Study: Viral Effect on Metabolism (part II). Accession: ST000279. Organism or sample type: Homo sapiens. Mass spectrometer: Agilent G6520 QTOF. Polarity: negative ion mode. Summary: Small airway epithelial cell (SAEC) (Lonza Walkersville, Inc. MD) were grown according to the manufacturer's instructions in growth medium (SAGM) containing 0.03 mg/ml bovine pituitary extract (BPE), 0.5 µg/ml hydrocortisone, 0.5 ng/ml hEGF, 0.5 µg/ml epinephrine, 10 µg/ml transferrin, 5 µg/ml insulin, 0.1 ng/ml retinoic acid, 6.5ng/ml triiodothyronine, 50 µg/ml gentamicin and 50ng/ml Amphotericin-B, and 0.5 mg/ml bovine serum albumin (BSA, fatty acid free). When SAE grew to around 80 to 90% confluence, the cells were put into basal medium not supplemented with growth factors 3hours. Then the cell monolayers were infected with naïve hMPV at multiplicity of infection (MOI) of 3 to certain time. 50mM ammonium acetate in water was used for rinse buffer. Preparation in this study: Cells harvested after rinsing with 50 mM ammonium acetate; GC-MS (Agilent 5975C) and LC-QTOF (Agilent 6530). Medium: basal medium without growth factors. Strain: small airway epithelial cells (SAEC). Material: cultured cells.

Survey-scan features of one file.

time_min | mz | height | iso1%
31.22 | 263.103 | 1.1e3 | -
31.24 | 307.012 | 1.8e3 | -
31.26 | 447.272 | 1.3e3 | -
31.26 | 432.261 | 1.1e3 | -
31.26 | 276.052 | 1.0e3 | -
31.29 | 271.083 | 2.5e3 | -
31.31 | 263.100 | 1.0e3 | -
31.32 | 341.029 | 1.6e3 | -
31.32 | 156.950 | 1.4e3 | -
31.34 | 344.993 | 1.3e3 | -
31.34 | 116.999 | 1.1e3 | -
31.37 | 271.024 | 1.5e3 | -
31.37 | 191.020 | 1.0e3 | -
31.39 | 230.991 | 3.1e3 | -
31.39 | 352.037 | 1.6e3 | -
31.46 | 365.252 | 1.1e3 | -
31.47 | 544.964 | 1.7e3 | -
31.47 | 341.031 | 1.4e3 | -
31.47 | 196.995 | 1.4e3 | -
31.52 | 225.081 | 2.2e3 | -
31.52 | 352.041 | 1.1e3 | -
31.54 | 344.988 | 1.3e3 | -
31.54 | 336.898 | 1.0e3 | -
31.57 | 263.102 | 1.2e3 | -
31.59 | 882.999 | 1.0e3 | -
31.61 | 119.136 | 1.8e3 | -
31.61 | 210.926 | 1.5e3 | -
31.61 | 984.993 | 1.3e3 | -
31.61 | 129.091 | 1.0e3 | -
31.62 | 325.183 | 1.2e3 | -
31.64 | 334.144 | 1.1e3 | -
31.64 | 191.020 | 1.0e3 | -
31.66 | 248.052 | 1.9e3 | -
31.66 | 262.073 | 1.5e3 | -
31.67 | 132.997 | 1.6e3 | -
31.67 | 271.018 | 1.3e3 | -
31.67 | 186.974 | 1.2e3 | -
31.69 | 263.041 | 2.3e3 | -
31.69 | 432.263 | 1.4e3 | -
31.69 | 288.908 | 1.1e3 | -
31.71 | 530.965 | 1.0e3 | -
31.74 | 286.912 | 1.9e3 | -
31.74 | 194.985 | 1.1e3 | -
31.76 | 261.126 | 9.9e2 | -
31.77 | 365.261 | 1.2e3 | -
31.81 | 287.100 | 1.1e3 | -
31.82 | 233.154 | 1.1e3 | -
31.84 | 176.981 | 1.0e3 | -
31.87 | 307.015 | 1.5e3 | -
31.87 | 194.056 | 1.2e3 | -
31.89 | 286.047 | 1.1e3 | -
31.89 | 117.000 | 1.0e3 | -
31.91 | 390.251 | 1.1e3 | -
31.92 | 237.090 | 1.4e3 | -
31.94 | 230.988 | 2.9e3 | -
31.94 | 210.925 | 1.5e3 | -
31.97 | 644.958 | 2.0e3 | -
31.99 | 194.935 | 1.7e3 | -
31.99 | 237.091 | 1.5e3 | -
31.99 | 194.985 | 1.2e3 | -
32.01 | 230.992 | 2.7e3 | -
32.02 | 205.053 | 1.9e3 | -
32.04 | 196.995 | 1.4e3 | -
32.09 | 263.041 | 2.1e3 | -
32.09 | 390.250 | 1.0e3 | -
32.09 | 366.052 | 1.0e3 | -
32.11 | 352.034 | 1.1e3 | -
32.19 | 176.982 | 1.0e3 | -
32.21 | 276.049 | 1.1e3 | -
32.22 | 211.064 | 1.8e3 | -
32.24 | 129.093 | 1.1e3 | -
32.26 | 391.234 | 1.0e3 | -
32.27 | 780.027 | 1.2e3 | -
32.29 | 291.103 | 1.5e3 | -
32.29 | 365.261 | 1.2e3 | -
32.31 | 344.996 | 1.3e3 | -
32.32 | 271.016 | 1.3e3 | -
32.32 | 276.048 | 1.0e3 | -
32.36 | 416.270 | 1.3e3 | -
32.36 | 210.929 | 1.1e3 | -
32.37 | 156.955 | 1.2e3 | -
32.37 | 196.998 | 1.1e3 | -
32.42 | 248.051 | 1.8e3 | -
32.44 | 261.059 | 1.5e3 | -
32.46 | 271.025 | 1.4e3 | -
32.46 | 292.891 | 1.3e3 | -
32.47 | 433.296 | 2.1e3 | -
32.47 | 352.037 | 1.4e3 | -
32.47 | 210.925 | 1.0e3 | -
32.51 | 407.278 | 1.1e3 | -
32.51 | 461.290 | 1.1e3 | -
32.52 | 276.051 | 1.1e3 | -
32.56 | 205.053 | 2.1e3 | -
32.56 | 234.050 | 1.3e3 | -
32.57 | 286.911 | 1.6e3 | -
32.59 | 275.106 | 2.2e3 | -
32.61 | 263.102 | 1.2e3 | -
32.62 | 248.054 | 1.4e3 | -
32.64 | 194.986 | 1.4e3 | -
32.66 | 194.938 | 1.8e3 | -
